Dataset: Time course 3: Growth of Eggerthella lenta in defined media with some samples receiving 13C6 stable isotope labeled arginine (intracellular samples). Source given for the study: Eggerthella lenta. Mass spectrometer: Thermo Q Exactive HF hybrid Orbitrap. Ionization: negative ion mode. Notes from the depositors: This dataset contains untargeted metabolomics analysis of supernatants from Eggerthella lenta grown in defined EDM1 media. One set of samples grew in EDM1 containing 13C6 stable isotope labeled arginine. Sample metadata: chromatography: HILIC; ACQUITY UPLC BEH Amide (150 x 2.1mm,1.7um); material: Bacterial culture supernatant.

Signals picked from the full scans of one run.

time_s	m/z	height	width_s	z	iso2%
692	130.0509	1.3e5	3	-	-
692	146.9346	1.4e4	13	-	-
695	61.9791	2.6e4	8	-	-
695	130.0873	2.2e5	3	-	-
696	130.0509	1.3e5	5	-	-
696	98.0248	8.4e4	59	-	-
697	61.9798	2.0e4	17	-	-
697	146.9687	1.9e4	7	-	-
698	61.9976	1.9e4	7	-	-
702	130.0509	1.4e5	6	-	-
702	306.9378	1.5e4	30	-	-
706	154.9742	2.7e4	23	-	-
706	258.9516	1.8e4	25	-	-
706	179.9812	1.6e4	26	-	-
707	129.0558	1.2e5	66	-	-
707	150.9828	1.5e4	27	-	-
708	130.0509	1.4e5	5	-	-
709	115.9207	1.4e5	9	-	-
711	90.9885	3.8e4	4	-	-
712	130.0509	1.5e5	7	-	-
716	129.9758	1.0e5	29	-	-
718	129.0558	1.2e5	6	-	-
719	91.0004	1.8e4	15	-	-
